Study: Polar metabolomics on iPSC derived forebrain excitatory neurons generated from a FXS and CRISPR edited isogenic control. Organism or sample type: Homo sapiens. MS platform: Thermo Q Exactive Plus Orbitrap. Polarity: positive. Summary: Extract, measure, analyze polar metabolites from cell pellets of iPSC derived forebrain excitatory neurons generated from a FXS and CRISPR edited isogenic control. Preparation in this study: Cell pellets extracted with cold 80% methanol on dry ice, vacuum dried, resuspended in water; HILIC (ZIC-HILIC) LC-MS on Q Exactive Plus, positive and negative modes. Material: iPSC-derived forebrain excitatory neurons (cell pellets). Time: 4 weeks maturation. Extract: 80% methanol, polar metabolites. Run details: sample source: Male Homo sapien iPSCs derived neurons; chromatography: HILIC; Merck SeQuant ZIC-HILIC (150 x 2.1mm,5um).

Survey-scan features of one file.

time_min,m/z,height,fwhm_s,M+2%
9.97,124.112,2.0e4,6,-
9.97,155.107,1.9e4,12,-
10.00,447.067,1.6e5,12,-
10.00,414.884,1.4e5,44,-
10.00,430.861,1.1e5,42,-
10.00,309.093,5.9e4,10,-
10.00,332.885,5.0e4,71,-
10.00,346.041,3.7e4,7,-
10.00,232.169,3.4e4,13,-
10.00,205.082,2.7e4,15,-
10.00,73.085,2.1e4,10,-
10.00,182.092,2.0e4,15,-
10.00,217.159,1.7e4,12,-
10.02,578.775,4.6e4,20,-
10.02,190.134,2.9e4,26,-
10.02,350.895,2.8e4,19,-
10.02,212.081,2.7e4,16,-
10.02,416.882,2.0e4,12,-
10.02,209.165,1.9e4,13,-
10.02,174.112,1.8e4,12,-
10.05,460.824,1.1e5,25,-
10.05,140.071,8.8e4,13,-
10.05,104.113,6.8e4,26,-
10.05,104.117,5.2e4,17,-
10.05,104.096,4.7e4,10,-
10.05,238.180,2.6e4,36,-
10.05,220.097,1.9e4,13,-
10.07,104.117,3.5e4,29,-
10.07,236.995,2.5e4,12,-
10.07,227.103,1.9e4,17,-
10.09,124.042,4.7e4,36,-
10.09,627.949,4.7e4,20,-
10.09,528.839,3.1e4,9,-
10.09,226.107,2.7e4,12,-
10.09,567.970,2.3e4,15,-
10.12,198.027,3.3e5,13,-
10.12,529.986,9.2e4,23,-
10.12,118.083,5.5e4,16,-
10.12,589.044,5.2e4,17,-
10.12,220.009,4.7e4,10,-
10.12,461.918,3.0e4,32,-
10.12,146.118,2.7e4,31,-
10.12,335.931,2.6e4,22,-
10.12,159.100,2.5e4,13,-
10.12,221.074,2.4e4,22,-
10.12,149.071,2.1e4,12,-
10.14,405.009,4.0e5,13,-
10.14,422.035,1.2e5,12,-
10.14,584.089,9.1e4,12,-
10.14,118.061,7.0e4,13,-
10.14,725.926,4.1e4,12,-
10.14,95.086,3.0e4,46,-
10.14,112.040,2.3e4,35,-
10.14,173.165,2.2e4,26,-
10.17,105.104,1.0e5,25,-
10.17,529.971,6.4e4,20,-
10.17,74.095,5.5e4,19,-
10.17,570.999,4.1e4,15,-
10.17,823.760,3.1e4,19,-
10.17,132.056,2.9e4,42,-
10.17,150.091,2.9e4,15,-
10.17,283.122,2.7e4,61,-
10.17,71.069,2.7e4,35,-
10.17,131.082,2.7e4,51,-
10.17,470.143,2.6e4,13,-
10.17,212.110,2.0e4,12,-
10.19,118.082,7.2e4,28,-
10.19,137.059,4.2e4,79,-
10.19,180.044,3.2e4,32,-
10.19,104.097,3.1e4,22,-
10.19,156.102,3.0e4,10,-
10.19,551.967,2.8e4,17,-
10.19,199.108,2.8e4,33,-
10.19,105.070,2.7e4,91,-
10.19,107.071,2.1e4,19,-
10.22,237.054,1.3e5,10,-
10.22,706.225,1.2e5,23,-
10.22,706.511,9.8e4,13,-
10.22,140.071,7.5e4,6,-
10.22,219.043,5.2e4,7,-
10.22,191.066,4.6e4,13,-
10.22,319.113,4.1e4,13,-
10.22,291.064,4.1e4,9,-
10.22,348.070,4.1e4,22,-
10.22,143.118,3.0e4,144,-
10.22,187.108,2.6e4,16,-
10.24,205.155,1.9e5,15,-
10.24,291.130,6.9e4,13,-
10.24,165.102,4.9e4,82,-
10.24,256.928,2.8e4,32,-
10.26,388.078,2.3e5,13,-
10.26,618.198,1.9e5,13,-
10.26,617.697,7.2e4,13,-
10.26,223.154,3.5e4,61,-
10.26,420.050,3.0e4,6,-
10.26,175.090,2.9e4,44,-
10.26,82.066,2.5e4,9,-
10.29,618.073,2.4e5,13,-
10.29,617.947,1.8e5,13,-
10.29,706.367,1.1e5,13,-
10.29,163.098,5.3e4,42,-
10.29,458.848,3.1e4,22,-
10.29,418.842,2.7e4,37,-
10.31,617.822,2.0e5,13,-
10.31,456.840,3.8e4,63,-
10.31,202.108,3.1e4,92,-
10.31,266.109,3.0e4,25,-
10.31,237.955,2.4e4,41,-
10.31,474.825,2.4e4,12,-
10.34,139.098,9.2e4,38,-
10.36,83.061,2.6e5,45,-
10.36,706.082,1.4e5,6,-
10.36,705.938,1.0e5,23,-
10.36,261.037,5.1e4,13,-
10.36,618.449,4.4e4,15,-
10.36,111.044,3.0e4,72,-
10.36,149.071,2.7e4,19,-
10.36,143.154,2.5e4,13,-
10.36,154.098,2.1e4,10,-
10.39,427.095,9.2e4,13,-
10.39,140.071,7.4e4,10,-
10.39,171.076,3.9e4,65,-
10.39,201.160,3.0e4,58,-
10.39,257.149,2.9e4,16,-
10.39,259.957,2.6e4,22,-
10.41,137.065,1.3e5,70,-
10.41,744.082,6.1e4,13,-
10.41,245.077,5.7e4,13,-
10.41,538.999,4.8e4,10,-
10.41,823.593,4.0e4,12,-
10.41,620.198,4.0e4,13,-
10.41,653.151,2.9e4,6,-
10.41,425.044,2.6e4,9,-
10.41,185.056,2.6e4,7,-
10.41,149.082,2.3e4,16,-
10.41,173.128,2.2e4,16,-
10.41,199.015,2.1e4,16,-
10.43,144.048,4.0e5,31,-
10.43,102.055,2.9e5,16,-
10.43,343.054,1.8e5,13,-
10.43,349.062,1.1e5,15,-
10.43,447.039,1.0e5,15,-
10.43,136.039,7.4e4,10,-
10.43,446.117,5.5e4,12,-
10.43,392.166,5.1e4,12,-
10.43,195.076,4.6e4,13,-
10.43,538.167,4.2e4,13,-
10.43,523.021,4.1e4,12,-
10.43,420.161,3.9e4,12,-
10.43,223.071,3.1e4,9,-
10.43,127.123,2.9e4,112,-
10.43,404.203,2.7e4,9,-
10.43,170.129,2.7e4,64,-
10.43,70.130,2.6e4,7,-
10.43,228.196,2.3e4,13,-
10.43,118.079,1.8e4,7,-
10.46,158.045,3.0e5,13,-
10.46,269.077,2.0e5,13,-
10.46,263.087,2.0e5,12,-
10.46,408.161,1.5e5,10,-
10.46,475.203,4.7e4,9,-
10.46,469.020,4.2e4,13,-
10.46,76.274,3.0e4,7,-
10.46,285.181,2.4e4,13,-
10.48,241.082,1.6e5,13,-
10.48,366.150,9.9e4,12,-
10.48,140.071,7.2e4,20,-
10.48,277.103,7.1e4,12,-
10.48,212.085,6.1e4,41,-
10.48,708.366,4.7e4,9,-
10.48,115.050,4.0e4,70,-
10.48,441.021,3.4e4,10,-
10.48,318.058,3.0e4,20,-
10.48,283.165,2.6e4,35,-
10.48,164.070,1.9e4,12,-
10.51,708.511,8.0e4,7,-
10.51,619.947,6.6e4,9,-
10.51,620.072,6.2e4,13,-
10.51,124.042,5.8e4,13,-
10.51,105.113,1.8e4,7,-
10.53,86.097,4.6e5,151,-
10.53,442.146,4.2e4,10,-
10.53,119.092,2.5e4,12,-
10.53,179.118,2.5e4,15,-
10.53,212.080,2.3e4,10,-
10.53,241.180,2.2e4,25,-
10.56,175.144,2.7e4,15,-
10.56,199.108,2.6e4,16,-
10.56,250.093,2.6e4,16,-
10.56,211.200,2.6e4,16,-
10.56,107.049,2.6e4,32,-
10.56,286.237,2.3e4,28,-
10.56,147.065,2.1e4,17,-
10.58,114.092,3.6e5,25,-
10.58,436.866,8.3e4,60,-
10.58,134.045,7.3e4,12,-
10.58,112.059,2.4e4,12,-
10.60,336.140,8.0e4,10,-
10.60,313.064,3.2e4,7,-
10.60,326.280,2.4e4,12,-
10.60,156.150,2.3e4,28,-
10.60,238.144,2.1e4,12,-
10.63,373.911,1.1e5,73,-
10.63,134.118,8.9e4,26,-
10.63,358.876,8.7e4,26,-
10.63,291.082,5.6e4,13,-
10.65,275.934,8.3e4,178,-
10.65,79.042,7.0e4,244,-
10.65,240.925,4.7e4,55,-
10.65,354.035,3.1e4,13,-
10.65,365.105,2.6e4,37,-
10.65,480.829,2.5e4,16,-
10.65,277.967,2.4e4,35,-
10.65,350.895,2.4e4,16,-
10.65,73.085,2.1e4,7,-
10.65,184.133,1.9e4,12,-
10.68,242.642,3.2e5,16,-
10.68,379.916,8.0e4,32,-
10.68,354.866,7.6e4,20,-
10.68,458.848,5.6e4,26,-
10.68,621.319,4.9e4,13,-
10.68,474.826,4.0e4,28,-
10.68,395.893,3.3e4,39,-
10.68,156.981,2.9e4,88,-
10.68,180.138,2.5e4,16,-
10.68,132.056,2.4e4,28,-
10.68,124.938,2.3e4,25,-
10.68,204.007,2.1e4,12,-
10.68,150.091,2.1e4,12,-
10.68,149.082,2.1e4,6,-
10.70,709.791,1.5e5,18,-
10.70,710.363,9.4e4,15,-
10.70,710.506,5.0e4,20,-
10.70,402.840,3.6e4,19,-
10.70,323.145,3.1e4,12,-
10.70,149.071,1.9e4,7,-
10.73,105.111,3.0e5,7,-
10.73,357.934,1.3e5,76,-
10.73,380.858,1.3e5,23,-
10.73,340.081,1.3e5,13,-
10.73,827.920,7.2e4,16,-
10.73,828.422,7.1e4,19,-
10.73,827.754,3.5e4,10,-
10.73,121.076,3.2e4,15,-
10.73,281.939,2.7e4,25,-
10.73,160.116,2.4e4,18,-
10.73,143.040,1.7e4,15,-
10.75,709.934,2.2e5,18,-
10.75,710.077,2.1e5,16,-
10.75,262.907,1.9e5,26,-
10.75,203.150,1.5e5,19,-
10.75,709.647,8.6e4,23,-
10.75,452.843,7.6e4,50,-
10.75,124.041,6.2e4,18,-
10.75,316.961,5.7e4,53,-
10.75,183.975,4.4e4,64,-
10.75,137.082,3.1e4,124,-
10.75,256.928,2.8e4,18,-
10.75,322.873,2.7e4,13,-
10.75,362.062,2.6e4,9,-
10.78,710.220,1.7e5,16,-
10.78,382.865,5.6e4,29,-
10.78,120.056,2.2e4,18,-
10.78,178.058,1.9e4,20,-
10.80,828.088,8.5e4,19,-
10.80,993.504,4.6e4,12,-
10.80,213.123,3.9e4,163,-
10.80,278.987,3.7e4,16,-
10.80,306.082,3.6e4,10,-
10.80,376.848,3.4e4,19,-
10.80,417.376,3.4e4,34,-
10.80,107.071,3.0e4,22,-
10.80,166.098,2.4e4,37,-
10.82,114.092,3.6e5,18,-
10.82,621.443,9.7e4,15,-
10.82,621.192,7.1e4,19,-
10.82,140.071,6.6e4,12,-
10.82,257.006,6.5e4,13,-
10.82,203.184,2.8e4,128,-
10.82,171.138,2.6e4,37,-
10.82,278.202,2.1e4,13,-
10.82,220.925,2.0e4,7,-
10.85,618.074,5.0e4,15,-
10.85,198.080,4.8e4,32,-
10.85,168.102,2.9e4,93,-
10.87,118.082,7.2e4,40,-
10.87,712.361,6.3e4,16,-
10.87,158.165,2.6e4,18,-
10.87,123.081,2.5e4,23,-
10.87,89.108,2.5e4,12,-
10.87,71.069,2.3e4,20,-
10.87,164.107,2.2e4,6,-
10.87,267.173,2.1e4,6,-
10.90,76.076,1.7e5,29,-
10.90,712.075,5.1e4,16,-
10.90,712.505,2.9e4,28,-
10.90,170.093,2.2e4,35,-
10.92,657.123,6.5e4,12,-
10.92,188.176,5.9e4,37,-
10.92,364.081,4.0e4,9,-
10.92,308.081,3.3e4,7,-
10.92,104.037,2.6e4,44,-
10.92,310.187,2.4e4,6,-
10.92,184.065,2.2e4,12,-
10.92,311.269,2.0e4,10,-
10.95,635.141,4.5e5,10,10
10.95,100.112,3.8e5,9,-
10.95,95.061,3.5e5,31,-
10.95,212.085,7.2e4,64,-
10.95,124.041,6.6e4,7,-
10.95,712.219,5.6e4,7,-
10.95,277.103,3.7e4,9,-
10.95,248.076,3.6e4,10,-
10.95,749.081,3.5e4,10,-
10.95,691.060,3.4e4,10,-
10.95,200.201,2.0e4,12,-
10.97,307.083,3.9e5,12,-
10.97,669.079,2.1e5,15,46
10.97,484.117,6.0e4,9,-
10.97,104.104,4.0e4,9,-
10.97,223.119,3.3e4,25,-
10.97,148.087,3.1e4,31,-
10.97,708.509,3.0e4,15,-
10.97,733.106,2.9e4,13,-
10.97,131.082,2.4e4,45,-
10.97,189.123,2.4e4,19,-
11.00,190.107,1.6e5,247,-
11.00,212.106,8.3e4,73,-
11.00,104.111,5.6e4,23,-
11.02,245.077,5.5e4,12,-
11.02,212.082,3.2e4,12,-
11.02,373.322,2.4e4,50,-
11.02,220.170,2.1e4,23,-
11.04,249.072,1.7e5,13,-
11.04,263.087,7.1e4,15,-
11.04,712.648,4.4e4,18,-
11.04,755.089,3.3e4,9,-
11.04,711.126,3.0e4,6,-
11.04,180.138,1.9e4,7,-
11.04,252.159,1.7e4,19,-
11.07,140.082,9.7e4,144,-
11.07,228.123,3.5e4,20,-
11.07,199.015,2.5e4,15,-
11.07,128.144,2.1e4,9,-
11.09,271.054,4.6e4,12,-
11.09,149.071,2.9e4,55,-
11.09,354.857,2.7e4,10,-
11.09,186.078,2.7e4,13,-
11.12,100.112,3.3e5,12,-
11.12,373.901,3.8e4,10,-
11.12,316.951,3.7e4,12,-
11.12,120.966,3.1e4,7,-
11.12,357.924,3.0e4,13,-
11.12,228.196,2.0e4,32,-
11.12,297.907,1.9e4,9,-
11.12,201.123,1.7e4,9,-
11.12,83.050,1.6e4,9,-
11.14,142.939,1.9e5,13,-
11.14,262.888,7.3e4,10,-
11.14,183.965,4.1e4,12,-
11.14,502.002,3.9e4,22,-
11.14,147.065,3.0e4,51,-
11.14,188.129,2.9e4,28,-
11.14,242.175,2.5e4,103,-
11.14,238.144,2.5e4,23,-
11.14,190.134,2.2e4,7,-
11.14,230.139,1.8e4,22,-
11.17,484.976,1.2e5,19,-
11.17,164.921,1.0e5,18,-
11.17,278.910,4.8e4,23,-
11.17,506.958,4.0e4,22,-
11.17,379.906,2.8e4,9,-
11.17,828.087,2.6e4,12,-
11.17,170.081,2.5e4,23,-
11.17,416.872,2.3e4,7,-
11.17,420.841,1.9e4,10,-
11.17,226.180,1.9e4,10,-
11.19,118.090,7.7e4,118,-
11.19,262.897,5.4e4,16,-
11.19,104.104,3.5e4,36,-
11.19,118.074,3.2e4,53,-
11.19,84.064,1.7e4,22,-
11.21,164.128,2.1e5,25,-
11.24,182.118,2.1e4,18,-
11.24,196.133,2.0e4,32,-
11.26,74.091,3.8e4,16,-
11.26,250.093,3.3e4,111,-
11.26,148.087,2.1e4,23,-
11.26,160.116,1.8e4,9,-
11.26,183.113,1.6e4,23,-
11.26,240.171,1.5e4,12,-
11.29,121.076,2.7e4,26,-
11.29,132.056,1.8e4,13,-
11.31,222.112,3.9e4,67,-
11.31,238.180,2.3e4,32,-
11.31,164.082,2.0e4,25,-
11.31,177.127,1.8e4,12,-
11.34,100.112,3.6e5,19,-
11.34,124.041,6.8e4,31,-
11.34,105.104,2.9e4,29,-
